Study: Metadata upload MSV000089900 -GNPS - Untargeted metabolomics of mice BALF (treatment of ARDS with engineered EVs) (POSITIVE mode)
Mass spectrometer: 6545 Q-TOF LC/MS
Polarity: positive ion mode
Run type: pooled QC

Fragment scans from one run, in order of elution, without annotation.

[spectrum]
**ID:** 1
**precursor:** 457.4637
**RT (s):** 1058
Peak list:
mz 457.4630 intensity 100
mz 447.7826 intensity 3
mz 439.4129 intensity 2
mz 439.2919 intensity 2
mz 425.0039 intensity 1
mz 425.1416 intensity 1
mz 411.3652 intensity 1

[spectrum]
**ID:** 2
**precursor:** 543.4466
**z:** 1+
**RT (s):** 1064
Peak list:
mz 479.3945 intensity 100
mz 251.1852 intensity 59
mz 283.1344 intensity 19
mz 480.3999 intensity 5
mz 497.4036 intensity 4

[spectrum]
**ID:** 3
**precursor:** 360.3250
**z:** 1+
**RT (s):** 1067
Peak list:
mz 251.1858 intensity 100
mz 283.1341 intensity 39
mz 240.0858 intensity 31
mz 360.3235 intensity 30
mz 296.1973 intensity 26
mz 343.1655 intensity 25
mz 133.0067 intensity 23
mz 299.3082 intensity 21
mz 97.0976 intensity 20
mz 264.1266 intensity 19
mz 296.1753 intensity 18
mz 268.1599 intensity 18
mz 287.1300 intensity 18
mz 279.1800 intensity 17
mz 290.9908 intensity 17
mz 279.2446 intensity 16
mz 91.0174 intensity 14
mz 297.1891 intensity 13

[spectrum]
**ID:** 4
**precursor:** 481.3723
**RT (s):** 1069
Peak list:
mz 481.3670 intensity 100
mz 463.3528 intensity 7
mz 422.8047 intensity 5
mz 449.3401 intensity 5
mz 469.1738 intensity 4
mz 448.7363 intensity 3
mz 463.1028 intensity 3
mz 471.8488 intensity 2
mz 465.6633 intensity 2
mz 245.1517 intensity 2
mz 450.1363 intensity 2
mz 472.1010 intensity 2
mz 158.0861 intensity 2
mz 197.0616 intensity 2
mz 229.0701 intensity 2
mz 448.1016 intensity 2
mz 425.3102 intensity 1
mz 154.0408 intensity 1

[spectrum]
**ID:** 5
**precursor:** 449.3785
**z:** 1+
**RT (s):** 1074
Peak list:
mz 449.3779 intensity 100
mz 68.9777 intensity 31
mz 143.0515 intensity 15
mz 214.9142 intensity 13
mz 337.3309 intensity 13
mz 72.0882 intensity 13
mz 126.0542 intensity 12
mz 321.2626 intensity 11
mz 59.0303 intensity 10
mz 353.0677 intensity 10
mz 285.1299 intensity 9
mz 335.2956 intensity 9
mz 337.1729 intensity 8
mz 226.1778 intensity 7
mz 344.2822 intensity 7
mz 375.1541 intensity 7
mz 324.3016 intensity 6
mz 432.1292 intensity 6

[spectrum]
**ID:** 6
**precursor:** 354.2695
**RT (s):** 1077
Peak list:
mz 354.2709 intensity 100
mz 305.0210 intensity 31
mz 337.6505 intensity 7
mz 339.1387 intensity 6
mz 338.7193 intensity 5
mz 337.6809 intensity 5
mz 196.1003 intensity 4
mz 290.8717 intensity 3
mz 304.9428 intensity 3
mz 105.0653 intensity 3
mz 338.1650 intensity 3
mz 322.9554 intensity 3
mz 336.3263 intensity 2
mz 312.8462 intensity 2
mz 306.0458 intensity 2
mz 321.9281 intensity 2
mz 306.0661 intensity 2
mz 322.2081 intensity 2

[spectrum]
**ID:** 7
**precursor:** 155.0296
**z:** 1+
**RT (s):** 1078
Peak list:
mz 95.0083 intensity 100
mz 76.9963 intensity 21
mz 92.9924 intensity 21
mz 84.9592 intensity 16
mz 90.9804 intensity 12
mz 64.9967 intensity 11
mz 123.0096 intensity 9
mz 75.0016 intensity 9
mz 128.9577 intensity 8
mz 106.9525 intensity 5
mz 60.9870 intensity 5
mz 102.9980 intensity 4

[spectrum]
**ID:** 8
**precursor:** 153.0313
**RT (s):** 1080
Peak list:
mz 153.0309 intensity 100
mz 120.9784 intensity 76
mz 88.9524 intensity 46
mz 121.0436 intensity 23
mz 121.0059 intensity 15
mz 135.0213 intensity 10
mz 90.9917 intensity 5
mz 84.9594 intensity 4
mz 74.9984 intensity 3

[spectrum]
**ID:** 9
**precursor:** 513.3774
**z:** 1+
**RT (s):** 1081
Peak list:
mz 426.8458 intensity 100
mz 513.3762 intensity 90
mz 324.3854 intensity 79
mz 200.9761 intensity 71
mz 161.9476 intensity 66
mz 81.0672 intensity 66
mz 456.0392 intensity 65
mz 462.6947 intensity 57
mz 435.2714 intensity 54
mz 449.3495 intensity 53
mz 421.8751 intensity 53
mz 150.0957 intensity 48
mz 285.1766 intensity 46
mz 327.1993 intensity 41
mz 217.0883 intensity 38
mz 257.0920 intensity 38
mz 481.3385 intensity 37
mz 494.7664 intensity 34

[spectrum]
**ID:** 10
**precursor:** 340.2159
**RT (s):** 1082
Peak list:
mz 340.2173 intensity 100
mz 324.1474 intensity 11
mz 209.0158 intensity 9
mz 308.1703 intensity 8
mz 244.0157 intensity 8
mz 308.9061 intensity 7
mz 139.9481 intensity 7
mz 308.0351 intensity 7
mz 299.0669 intensity 6
mz 309.0249 intensity 6
mz 307.9242 intensity 5
mz 276.0079 intensity 4
mz 309.0936 intensity 4
mz 291.0023 intensity 4
mz 284.2774 intensity 3
mz 303.9078 intensity 3
mz 294.1815 intensity 3
mz 277.2101 intensity 3

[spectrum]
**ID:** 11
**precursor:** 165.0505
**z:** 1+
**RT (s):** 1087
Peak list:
mz 88.9682 intensity 100
mz 100.9320 intensity 69
mz 86.9533 intensity 47
mz 56.9424 intensity 41
mz 103.0139 intensity 24
mz 117.0272 intensity 16
mz 132.9026 intensity 11
mz 68.9821 intensity 10
mz 101.0083 intensity 9
mz 101.9379 intensity 8
mz 88.9112 intensity 6
mz 133.0215 intensity 6
mz 87.0182 intensity 6
mz 84.9573 intensity 5
mz 95.0848 intensity 5
mz 61.0387 intensity 5
mz 57.0182 intensity 4
mz 146.9362 intensity 4

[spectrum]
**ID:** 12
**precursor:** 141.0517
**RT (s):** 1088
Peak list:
mz 141.0502 intensity 100
mz 109.0242 intensity 43
mz 108.9552 intensity 11
mz 76.9277 intensity 9
mz 124.9680 intensity 7
mz 122.9292 intensity 5
mz 127.0320 intensity 5
mz 109.9704 intensity 4
mz 96.9627 intensity 3
mz 138.9836 intensity 3

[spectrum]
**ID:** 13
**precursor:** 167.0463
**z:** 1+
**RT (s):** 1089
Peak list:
mz 88.9531 intensity 100
mz 84.9589 intensity 32
mz 105.0089 intensity 32
mz 103.0075 intensity 23
mz 135.0183 intensity 20
mz 102.9961 intensity 18
mz 104.9470 intensity 15
mz 86.9380 intensity 14
mz 76.9515 intensity 13
mz 58.9434 intensity 13
mz 89.0164 intensity 11
mz 106.9728 intensity 11
mz 90.9695 intensity 10
mz 116.9770 intensity 10
mz 107.0299 intensity 8
mz 103.9376 intensity 7
mz 107.0456 intensity 6
mz 136.9864 intensity 5

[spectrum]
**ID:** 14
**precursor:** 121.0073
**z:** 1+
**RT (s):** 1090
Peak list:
mz 88.9528 intensity 100
mz 89.0172 intensity 42
mz 59.0065 intensity 41
mz 56.9413 intensity 39
mz 90.9946 intensity 23
mz 62.9821 intensity 21
mz 75.0014 intensity 21
mz 63.0028 intensity 16
mz 92.8995 intensity 15
mz 60.9872 intensity 13
mz 72.9840 intensity 10
mz 91.0318 intensity 9
mz 86.9528 intensity 9
mz 72.9397 intensity 7
mz 93.0126 intensity 7
mz 92.9850 intensity 6
mz 107.0730 intensity 6
mz 88.9052 intensity 5

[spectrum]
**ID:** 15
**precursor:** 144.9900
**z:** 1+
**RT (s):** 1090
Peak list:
mz 84.9590 intensity 100
mz 68.9816 intensity 15
mz 86.9380 intensity 14
mz 88.9789 intensity 13
mz 88.9522 intensity 13
mz 98.9877 intensity 11
mz 57.0681 intensity 11
mz 61.9732 intensity 9
mz 100.9697 intensity 9
mz 83.0331 intensity 8
mz 68.9413 intensity 8
mz 62.9909 intensity 7
mz 60.9376 intensity 6
mz 57.9349 intensity 5
mz 55.9805 intensity 5
mz 68.9321 intensity 5
mz 83.0145 intensity 5
mz 72.9369 intensity 5

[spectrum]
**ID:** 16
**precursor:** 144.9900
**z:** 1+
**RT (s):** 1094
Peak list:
mz 84.9596 intensity 100
mz 98.9866 intensity 25
mz 88.9289 intensity 15
mz 84.9398 intensity 13
mz 113.0246 intensity 12
mz 126.9684 intensity 12
mz 81.9605 intensity 11
mz 102.9395 intensity 10
mz 113.0088 intensity 8
mz 82.9599 intensity 7
mz 84.9944 intensity 7
mz 98.9595 intensity 6
mz 71.9304 intensity 5
mz 114.9170 intensity 4
mz 127.0039 intensity 4

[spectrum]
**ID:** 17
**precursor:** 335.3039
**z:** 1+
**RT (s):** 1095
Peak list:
mz 335.3058 intensity 100
mz 281.0518 intensity 83
mz 277.8909 intensity 81
mz 84.9600 intensity 73
mz 69.0712 intensity 71
mz 212.1410 intensity 57
mz 253.8726 intensity 56
mz 264.9248 intensity 53
mz 260.9330 intensity 48
mz 302.8821 intensity 46
mz 221.1904 intensity 46
mz 151.9306 intensity 43
mz 224.9571 intensity 39
mz 255.1938 intensity 35
mz 240.9278 intensity 34
mz 241.8535 intensity 33
mz 257.0053 intensity 32
mz 154.9474 intensity 32

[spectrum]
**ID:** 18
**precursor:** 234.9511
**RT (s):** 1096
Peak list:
mz 234.9501 intensity 100
mz 216.9378 intensity 21
mz 203.0640 intensity 13
mz 203.0262 intensity 12
mz 218.9459 intensity 12
mz 206.9600 intensity 10
mz 199.1102 intensity 9
mz 202.9217 intensity 8
mz 204.0651 intensity 8
mz 216.9951 intensity 8
mz 188.9415 intensity 5
mz 161.0971 intensity 3
mz 84.9592 intensity 3
mz 170.9088 intensity 2

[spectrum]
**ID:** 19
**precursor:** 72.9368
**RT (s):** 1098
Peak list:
mz 72.9367 intensity 100
mz 58.9708 intensity 19
mz 60.9874 intensity 16
mz 63.4909 intensity 13
mz 50.4927 intensity 11
mz 55.0526 intensity 10
mz 63.9891 intensity 7
mz 63.5116 intensity 1

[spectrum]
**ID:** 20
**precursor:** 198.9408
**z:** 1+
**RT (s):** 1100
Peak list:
mz 84.9593 intensity 100
mz 137.0370 intensity 30
mz 166.9570 intensity 24
mz 100.9708 intensity 21
mz 181.0122 intensity 17
mz 120.9532 intensity 17
mz 142.9382 intensity 15
mz 168.9968 intensity 14
mz 136.9852 intensity 14
mz 124.9365 intensity 13
mz 150.9640 intensity 11
mz 122.9490 intensity 11
mz 150.9991 intensity 11
mz 152.9178 intensity 10
mz 116.9916 intensity 10
mz 119.0036 intensity 10
mz 167.0485 intensity 10
mz 152.9053 intensity 9

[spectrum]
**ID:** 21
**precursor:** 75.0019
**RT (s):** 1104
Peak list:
mz 75.0041 intensity 100
mz 71.2093 intensity 7
mz 73.1935 intensity 3

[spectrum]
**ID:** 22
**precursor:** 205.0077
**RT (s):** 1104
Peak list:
mz 187.0017 intensity 100
mz 205.0113 intensity 73
mz 172.9860 intensity 39
mz 124.9642 intensity 10
mz 110.0634 intensity 6
mz 154.9745 intensity 6
mz 196.0104 intensity 4

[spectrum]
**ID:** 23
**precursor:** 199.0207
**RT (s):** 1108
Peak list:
mz 199.0191 intensity 100
mz 167.0451 intensity 82
mz 180.9749 intensity 74
mz 166.9392 intensity 71
mz 166.9599 intensity 51
mz 166.9948 intensity 40
mz 164.9306 intensity 38
mz 134.9552 intensity 27
mz 179.9008 intensity 24
mz 165.0484 intensity 24
mz 135.0182 intensity 23
mz 181.0128 intensity 21
mz 142.9526 intensity 18
mz 152.9796 intensity 15
mz 152.9072 intensity 15
mz 188.9471 intensity 11
mz 170.8656 intensity 10
mz 181.9756 intensity 10

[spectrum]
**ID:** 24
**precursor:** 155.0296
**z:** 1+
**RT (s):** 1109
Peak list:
mz 95.0085 intensity 100
mz 90.9034 intensity 26
mz 122.9291 intensity 21
mz 76.9983 intensity 18
mz 106.9534 intensity 13
mz 75.0026 intensity 11
mz 64.9986 intensity 8
mz 123.0039 intensity 8
mz 92.9914 intensity 8
mz 84.9590 intensity 7
mz 90.9790 intensity 6
mz 83.9490 intensity 6
mz 124.9650 intensity 5

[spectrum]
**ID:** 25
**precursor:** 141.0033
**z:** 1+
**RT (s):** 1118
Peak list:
mz 79.0142 intensity 100
mz 76.9972 intensity 45
mz 108.9746 intensity 37
mz 76.9278 intensity 29
mz 78.9655 intensity 22
mz 59.0075 intensity 19
mz 81.9541 intensity 19
mz 97.0815 intensity 15
mz 109.0242 intensity 13
mz 122.9895 intensity 10
mz 96.0770 intensity 10
mz 136.9307 intensity 10
mz 122.9477 intensity 10
mz 135.1061 intensity 9
mz 92.9452 intensity 8
mz 80.9466 intensity 7
mz 121.0881 intensity 7
mz 113.9254 intensity 7

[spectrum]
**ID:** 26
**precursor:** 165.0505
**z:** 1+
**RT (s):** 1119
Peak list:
mz 88.9682 intensity 100
mz 100.9314 intensity 77
mz 86.9525 intensity 58
mz 56.9421 intensity 46
mz 103.0139 intensity 18
mz 68.9817 intensity 13
mz 117.0295 intensity 9
mz 102.9447 intensity 9
mz 133.0248 intensity 8
mz 101.0080 intensity 7
mz 101.9371 intensity 6
mz 132.9579 intensity 6
mz 119.0111 intensity 6
mz 84.9597 intensity 5
mz 74.9537 intensity 5

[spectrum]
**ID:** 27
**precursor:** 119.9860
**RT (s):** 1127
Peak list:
mz 102.0083 intensity 100
mz 87.9551 intensity 94
mz 104.9630 intensity 56
mz 100.9323 intensity 35
mz 55.9330 intensity 34
mz 115.9305 intensity 34
mz 119.9850 intensity 30
mz 89.0006 intensity 27
mz 88.9667 intensity 26
mz 102.9458 intensity 25
mz 93.9564 intensity 25
mz 102.0390 intensity 24
mz 91.9315 intensity 24
mz 71.9269 intensity 21
mz 89.9395 intensity 20
mz 90.9660 intensity 16
mz 74.9491 intensity 8
mz 96.9502 intensity 4

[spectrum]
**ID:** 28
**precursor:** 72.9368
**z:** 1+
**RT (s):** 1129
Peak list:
mz 72.9367 intensity 100
mz 55.0537 intensity 42
mz 55.9340 intensity 5
mz 60.9866 intensity 4

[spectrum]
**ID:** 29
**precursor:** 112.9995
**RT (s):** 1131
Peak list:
mz 113.0003 intensity 100
mz 84.9592 intensity 75
mz 95.0084 intensity 16
mz 68.9815 intensity 11
mz 56.9420 intensity 8
mz 104.0005 intensity 7
mz 105.9550 intensity 6
mz 56.9630 intensity 4
mz 95.0439 intensity 4
mz 68.9967 intensity 3

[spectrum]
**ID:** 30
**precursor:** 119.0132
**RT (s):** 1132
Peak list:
mz 101.0085 intensity 100
mz 119.0155 intensity 25
mz 86.9564 intensity 14
mz 90.9040 intensity 14
mz 62.9819 intensity 12
mz 88.9989 intensity 7
mz 84.9575 intensity 6
mz 100.9295 intensity 6
mz 90.9510 intensity 5
mz 74.9513 intensity 5

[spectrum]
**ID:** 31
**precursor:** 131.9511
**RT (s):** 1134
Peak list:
mz 101.9402 intensity 100
mz 103.9543 intensity 36
mz 108.9827 intensity 26
mz 113.9387 intensity 15
mz 106.9665 intensity 13
mz 84.9565 intensity 12
mz 85.9633 intensity 10
mz 96.9539 intensity 9
mz 115.9665 intensity 6
mz 85.9441 intensity 6

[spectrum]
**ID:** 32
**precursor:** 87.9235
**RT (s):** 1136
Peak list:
mz 55.9565 intensity 100
mz 69.9824 intensity 31
mz 60.9844 intensity 19
mz 59.9548 intensity 13
mz 84.9580 intensity 10
mz 87.9251 intensity 6
mz 58.9584 intensity 5

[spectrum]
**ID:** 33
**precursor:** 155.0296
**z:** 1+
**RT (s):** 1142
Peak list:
mz 95.0079 intensity 100
mz 90.9030 intensity 41
mz 76.9978 intensity 24
mz 136.9302 intensity 17
mz 124.9650 intensity 16
mz 92.9923 intensity 13
mz 90.9782 intensity 12
mz 106.9520 intensity 12
mz 122.9279 intensity 9
mz 123.0025 intensity 9
mz 78.9675 intensity 8
mz 84.9597 intensity 6
mz 64.9967 intensity 6
mz 123.0120 intensity 5
mz 106.9732 intensity 5
mz 133.0895 intensity 5
mz 88.9949 intensity 5
mz 80.9941 intensity 4

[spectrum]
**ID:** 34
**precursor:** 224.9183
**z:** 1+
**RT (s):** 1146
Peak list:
mz 192.9398 intensity 100
mz 84.9581 intensity 57
mz 178.9496 intensity 46
mz 160.9379 intensity 35
mz 189.9001 intensity 31
mz 175.8856 intensity 18
mz 192.9931 intensity 18
mz 162.9129 intensity 17
mz 192.9704 intensity 16
mz 215.8750 intensity 15
mz 174.9340 intensity 14
mz 156.9439 intensity 12
mz 132.9776 intensity 10
mz 133.9088 intensity 10
mz 219.9104 intensity 10
mz 164.9706 intensity 10
mz 204.9006 intensity 10
mz 148.9007 intensity 9

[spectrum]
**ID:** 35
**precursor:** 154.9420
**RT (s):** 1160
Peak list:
mz 123.0032 intensity 100
mz 136.9299 intensity 34
mz 122.9293 intensity 26
mz 136.9812 intensity 9
mz 137.0180 intensity 8
mz 95.0102 intensity 6
mz 84.9583 intensity 6
mz 126.9832 intensity 5

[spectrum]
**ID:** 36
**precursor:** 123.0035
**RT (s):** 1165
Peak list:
mz 123.0039 intensity 100
mz 90.9025 intensity 21
mz 95.0068 intensity 19
mz 90.9790 intensity 12
mz 104.9733 intensity 11
mz 92.9900 intensity 9
mz 104.9623 intensity 9
mz 105.0025 intensity 7
mz 86.9925 intensity 6
mz 76.9977 intensity 6
mz 84.9567 intensity 5
mz 56.9637 intensity 4
mz 94.9596 intensity 4
mz 60.9409 intensity 3
mz 91.1096 intensity 2

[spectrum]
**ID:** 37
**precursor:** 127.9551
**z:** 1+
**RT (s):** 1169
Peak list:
mz 56.9426 intensity 100
mz 79.0120 intensity 93
mz 55.9449 intensity 50
mz 96.9374 intensity 42
mz 76.9968 intensity 40
mz 105.0030 intensity 29
mz 75.0017 intensity 26
mz 51.9388 intensity 24
mz 78.0003 intensity 23
mz 116.9295 intensity 23
mz 95.0080 intensity 21
mz 99.9359 intensity 20
mz 68.9814 intensity 17
mz 93.9524 intensity 14
mz 95.9169 intensity 5

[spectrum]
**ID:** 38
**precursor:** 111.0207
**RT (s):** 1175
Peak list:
mz 93.0128 intensity 100
mz 111.0222 intensity 80
mz 92.9408 intensity 14
mz 83.0081 intensity 10
mz 88.9525 intensity 6
mz 78.9850 intensity 5

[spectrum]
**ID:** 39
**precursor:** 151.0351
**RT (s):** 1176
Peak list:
mz 132.9584 intensity 100
mz 151.0355 intensity 99
mz 133.0230 intensity 33
mz 122.9491 intensity 22
mz 132.9026 intensity 16
mz 132.9992 intensity 10
mz 115.9694 intensity 9
mz 134.9277 intensity 8
mz 123.0131 intensity 8
mz 88.9676 intensity 7
mz 133.0532 intensity 6
mz 118.9206 intensity 6
mz 95.9324 intensity 5

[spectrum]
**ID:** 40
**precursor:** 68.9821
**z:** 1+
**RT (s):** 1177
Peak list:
mz 69.0426 intensity 100
mz 68.9807 intensity 39
mz 69.0731 intensity 3

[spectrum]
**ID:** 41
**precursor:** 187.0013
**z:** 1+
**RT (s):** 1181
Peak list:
mz 138.9812 intensity 100
mz 168.9922 intensity 59
mz 136.9303 intensity 47
mz 84.9592 intensity 41
mz 168.9554 intensity 33
mz 118.9199 intensity 32
mz 149.9055 intensity 29
mz 135.9007 intensity 29
mz 154.9758 intensity 26
mz 132.9015 intensity 26
mz 168.8820 intensity 24
mz 101.0063 intensity 24
mz 122.9682 intensity 23
mz 122.9464 intensity 21
mz 57.0692 intensity 20
mz 82.9581 intensity 19
mz 102.9808 intensity 19
mz 150.9508 intensity 19

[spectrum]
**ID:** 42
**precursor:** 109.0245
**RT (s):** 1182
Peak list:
mz 109.0249 intensity 100
mz 79.0121 intensity 26
mz 80.9924 intensity 20
mz 90.9809 intensity 12
mz 90.9043 intensity 6
mz 94.9351 intensity 5
mz 96.9367 intensity 5
mz 59.0071 intensity 3
mz 80.9438 intensity 3
mz 107.0061 intensity 2
mz 86.0100 intensity 2
mz 81.9785 intensity 1

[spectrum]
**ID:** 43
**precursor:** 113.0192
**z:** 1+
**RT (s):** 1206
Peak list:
mz 95.0091 intensity 100
mz 75.0012 intensity 61
mz 77.0004 intensity 60
mz 64.9983 intensity 56
mz 94.9886 intensity 52
mz 92.9926 intensity 45
mz 56.9404 intensity 44
mz 62.9834 intensity 43
mz 84.9599 intensity 39
mz 58.9547 intensity 19
mz 76.9275 intensity 19
mz 80.9492 intensity 12
mz 68.9806 intensity 11
mz 67.0519 intensity 7

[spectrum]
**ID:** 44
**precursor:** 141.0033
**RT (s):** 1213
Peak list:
mz 123.0036 intensity 100
mz 141.0051 intensity 53
mz 122.9295 intensity 21
mz 131.9460 intensity 11
mz 112.9683 intensity 9
mz 90.9031 intensity 8
mz 96.9266 intensity 5
mz 96.9926 intensity 5
mz 84.9596 intensity 5
mz 102.9709 intensity 5
mz 112.9875 intensity 4

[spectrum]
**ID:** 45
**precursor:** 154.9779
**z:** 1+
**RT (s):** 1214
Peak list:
mz 95.0086 intensity 100
mz 136.9292 intensity 27
mz 90.9023 intensity 19
mz 123.0027 intensity 17
mz 119.0087 intensity 17
mz 124.9681 intensity 14
mz 118.9192 intensity 13
mz 106.9551 intensity 12
mz 88.9971 intensity 11
mz 76.9962 intensity 11
mz 122.9293 intensity 10
mz 108.9766 intensity 9
mz 118.9660 intensity 9
mz 84.9576 intensity 9
mz 80.9928 intensity 8
mz 104.9947 intensity 8
mz 113.0171 intensity 6
mz 127.1091 intensity 6

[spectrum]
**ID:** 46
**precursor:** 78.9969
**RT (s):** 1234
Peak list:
mz 78.9974 intensity 100
mz 60.9855 intensity 25
mz 76.9982 intensity 4
mz 60.9488 intensity 2
mz 71.2322 intensity 2
mz 77.1767 intensity 1

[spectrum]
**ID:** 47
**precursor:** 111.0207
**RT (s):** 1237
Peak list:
mz 93.0125 intensity 100
mz 111.0211 intensity 58
mz 92.9999 intensity 13

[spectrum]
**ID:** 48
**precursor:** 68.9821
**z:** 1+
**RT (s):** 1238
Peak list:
mz 69.0446 intensity 100
mz 69.0760 intensity 4

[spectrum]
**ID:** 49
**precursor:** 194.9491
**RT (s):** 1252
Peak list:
mz 194.9517 intensity 100
mz 176.9687 intensity 36
mz 176.9802 intensity 32
mz 130.9640 intensity 12
mz 149.0025 intensity 12
mz 158.9362 intensity 11
mz 86.9123 intensity 10
mz 162.9344 intensity 9
mz 84.9597 intensity 9
mz 162.9922 intensity 7
mz 176.9478 intensity 5
mz 148.9558 intensity 4
mz 62.9948 intensity 3
mz 185.9124 intensity 3

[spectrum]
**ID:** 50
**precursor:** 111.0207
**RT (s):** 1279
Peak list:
mz 93.0127 intensity 100
mz 111.0224 intensity 44
mz 74.9297 intensity 5

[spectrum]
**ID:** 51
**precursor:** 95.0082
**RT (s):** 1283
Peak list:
mz 95.0081 intensity 100
mz 92.9927 intensity 22
mz 76.9979 intensity 22
mz 50.9718 intensity 11
mz 60.9852 intensity 8
mz 80.9913 intensity 5
mz 76.9653 intensity 3
mz 77.0207 intensity 2

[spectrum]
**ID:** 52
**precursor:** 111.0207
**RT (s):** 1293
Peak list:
mz 93.0127 intensity 100
mz 111.0230 intensity 67
mz 92.9408 intensity 6
mz 92.9650 intensity 6
mz 92.9491 intensity 5
mz 92.9766 intensity 4

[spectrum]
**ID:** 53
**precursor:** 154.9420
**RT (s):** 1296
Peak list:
mz 123.0033 intensity 100
mz 136.9323 intensity 43
mz 137.0208 intensity 31
mz 122.9294 intensity 26
mz 154.9441 intensity 14
mz 136.9807 intensity 11
mz 80.9909 intensity 10
mz 126.9858 intensity 10
mz 124.9622 intensity 7
mz 134.9827 intensity 6
mz 119.0091 intensity 6
mz 95.0055 intensity 6
mz 118.9203 intensity 5
mz 84.9569 intensity 5
mz 118.9385 intensity 4

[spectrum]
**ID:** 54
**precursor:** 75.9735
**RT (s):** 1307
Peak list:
mz 58.0648 intensity 100
mz 75.9742 intensity 51
mz 58.3267 intensity 13

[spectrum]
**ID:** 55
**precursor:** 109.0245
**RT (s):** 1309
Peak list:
mz 109.0255 intensity 100
mz 79.0149 intensity 33
mz 76.9979 intensity 21
mz 80.9914 intensity 20
mz 90.9857 intensity 15
mz 99.9536 intensity 11
mz 95.0070 intensity 11
mz 107.0071 intensity 10
mz 90.9506 intensity 7
mz 84.9595 intensity 6
mz 102.9393 intensity 5
mz 90.8999 intensity 4
mz 97.9141 intensity 2
mz 99.9741 intensity 2

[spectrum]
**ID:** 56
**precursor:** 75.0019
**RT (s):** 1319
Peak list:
mz 75.0018 intensity 100
mz 62.9810 intensity 12
mz 56.9631 intensity 7
mz 57.0312 intensity 3

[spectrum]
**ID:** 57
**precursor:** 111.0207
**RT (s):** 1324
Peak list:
mz 93.0125 intensity 100
mz 111.0218 intensity 66
mz 93.0004 intensity 20
mz 75.0016 intensity 8
mz 82.9884 intensity 4

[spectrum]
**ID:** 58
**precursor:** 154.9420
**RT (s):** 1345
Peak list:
mz 123.0039 intensity 100
mz 136.9312 intensity 55
mz 136.9543 intensity 33
mz 154.9410 intensity 23
mz 137.0177 intensity 20
mz 136.9773 intensity 19
mz 124.9649 intensity 19
mz 122.9292 intensity 13
mz 126.9856 intensity 10
mz 137.0533 intensity 9
mz 95.0069 intensity 9
mz 144.9256 intensity 8
mz 127.0340 intensity 7
mz 84.9567 intensity 4
mz 108.9762 intensity 4

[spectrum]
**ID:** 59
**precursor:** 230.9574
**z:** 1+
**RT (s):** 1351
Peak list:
mz 84.9605 intensity 100
mz 182.9344 intensity 98
mz 212.9468 intensity 53
mz 168.9680 intensity 46
mz 186.9045 intensity 42
mz 194.9100 intensity 42
mz 185.9040 intensity 39
mz 150.9651 intensity 37
mz 180.9735 intensity 36
mz 193.9235 intensity 31
mz 68.9834 intensity 28
mz 139.0079 intensity 27
mz 184.8855 intensity 25
mz 154.9197 intensity 23
mz 156.8880 intensity 22
mz 170.9594 intensity 21
mz 138.9589 intensity 21
mz 166.9603 intensity 17

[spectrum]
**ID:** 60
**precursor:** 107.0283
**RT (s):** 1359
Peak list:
mz 107.0280 intensity 100
mz 77.0172 intensity 26
mz 78.9946 intensity 14
mz 75.0035 intensity 13
mz 89.0193 intensity 9
mz 88.9536 intensity 8
mz 88.9901 intensity 5
mz 70.9787 intensity 5
mz 97.9587 intensity 4
mz 74.9289 intensity 4
mz 81.9719 intensity 3
mz 59.0077 intensity 1
mz 78.0155 intensity 1

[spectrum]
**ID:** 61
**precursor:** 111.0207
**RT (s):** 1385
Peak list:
mz 93.0123 intensity 100
mz 111.0223 intensity 48
mz 92.9416 intensity 19

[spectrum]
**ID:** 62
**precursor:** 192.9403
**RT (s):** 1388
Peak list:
mz 192.9414 intensity 100
mz 146.9367 intensity 29
mz 174.9899 intensity 21
mz 174.9677 intensity 19
mz 144.9325 intensity 9
mz 146.9737 intensity 9
mz 175.0210 intensity 7
mz 74.9560 intensity 7
mz 183.9275 intensity 4
mz 60.9869 intensity 3
mz 70.9794 intensity 3
mz 160.9573 intensity 3
mz 174.9380 intensity 2
mz 111.0103 intensity 2
mz 160.9796 intensity 2
mz 100.9286 intensity 1
mz 118.9424 intensity 1

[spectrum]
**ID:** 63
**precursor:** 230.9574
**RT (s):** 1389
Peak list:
mz 198.9848 intensity 100
mz 230.9556 intensity 88
mz 194.9354 intensity 42
mz 212.9124 intensity 32
mz 221.9586 intensity 26
mz 213.0014 intensity 18
mz 213.0242 intensity 12
mz 180.9739 intensity 11
mz 68.9798 intensity 10
mz 112.8989 intensity 9
mz 180.9135 intensity 9
mz 184.9556 intensity 8
mz 212.9447 intensity 8
mz 192.9380 intensity 7

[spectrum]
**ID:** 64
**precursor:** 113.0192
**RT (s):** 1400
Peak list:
mz 95.0082 intensity 100
mz 113.0191 intensity 69
mz 84.9587 intensity 20
mz 68.9835 intensity 16
mz 87.9380 intensity 7
mz 74.9999 intensity 6
mz 57.0681 intensity 4

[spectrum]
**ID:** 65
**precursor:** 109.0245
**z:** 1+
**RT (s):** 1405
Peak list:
mz 60.9872 intensity 100
mz 90.9033 intensity 53
mz 76.9964 intensity 49
mz 59.0070 intensity 48
mz 74.9989 intensity 31
mz 62.9845 intensity 24
mz 90.9508 intensity 17
mz 58.9536 intensity 17
mz 53.0371 intensity 17
mz 80.9851 intensity 15
mz 79.0131 intensity 15
mz 76.9267 intensity 12
mz 80.9463 intensity 8
mz 90.9784 intensity 6

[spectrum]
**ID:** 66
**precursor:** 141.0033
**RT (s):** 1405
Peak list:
mz 123.0030 intensity 100
mz 115.9277 intensity 7
mz 76.9948 intensity 6
mz 122.9407 intensity 5

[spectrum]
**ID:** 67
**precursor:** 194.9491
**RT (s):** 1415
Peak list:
mz 194.9516 intensity 100
mz 130.9662 intensity 49
mz 176.9661 intensity 32
mz 176.9765 intensity 29
mz 149.0032 intensity 18
mz 176.9309 intensity 16
mz 177.0106 intensity 11
mz 162.9942 intensity 8
mz 162.9444 intensity 8
mz 131.9462 intensity 5
mz 177.9154 intensity 5
mz 151.9235 intensity 4
mz 142.1678 intensity 3

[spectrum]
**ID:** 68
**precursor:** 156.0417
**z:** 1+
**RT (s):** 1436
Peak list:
mz 112.0512 intensity 100
mz 78.9840 intensity 51
mz 109.9410 intensity 46
mz 128.9588 intensity 43
mz 96.9931 intensity 37
mz 156.0406 intensity 30
mz 55.9317 intensity 29
mz 106.0059 intensity 21
mz 79.9646 intensity 21
mz 89.9680 intensity 19
mz 92.9913 intensity 18
mz 119.9609 intensity 15
mz 134.9404 intensity 9
mz 138.9598 intensity 9
mz 120.9519 intensity 8
mz 51.9405 intensity 7
mz 89.9770 intensity 7
mz 125.9663 intensity 7

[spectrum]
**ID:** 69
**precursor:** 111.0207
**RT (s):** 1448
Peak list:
mz 93.0123 intensity 100
mz 111.0227 intensity 25
mz 75.0019 intensity 8

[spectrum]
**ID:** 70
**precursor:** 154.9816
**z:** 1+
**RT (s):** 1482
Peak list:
mz 95.0089 intensity 100
mz 124.9675 intensity 41
mz 80.9925 intensity 35
mz 118.9211 intensity 34
mz 84.9586 intensity 31
mz 123.0023 intensity 25
mz 136.9313 intensity 25
mz 106.9549 intensity 20
mz 119.0081 intensity 20
mz 90.9027 intensity 18
mz 92.9930 intensity 16
mz 78.9670 intensity 15
mz 104.9908 intensity 14
mz 105.0033 intensity 14
mz 94.9616 intensity 14
mz 140.9576 intensity 12
mz 98.9569 intensity 11
mz 80.9441 intensity 11

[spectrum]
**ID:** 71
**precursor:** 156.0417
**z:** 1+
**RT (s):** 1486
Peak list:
mz 106.9528 intensity 100
mz 156.0435 intensity 88
mz 112.0522 intensity 69
mz 84.9575 intensity 60
mz 77.9637 intensity 56
mz 68.9436 intensity 56
mz 78.9834 intensity 54
mz 138.9585 intensity 52
mz 110.0077 intensity 44
mz 89.9677 intensity 38
mz 74.9298 intensity 29
mz 124.9146 intensity 23
mz 68.9540 intensity 20
mz 125.9636 intensity 17
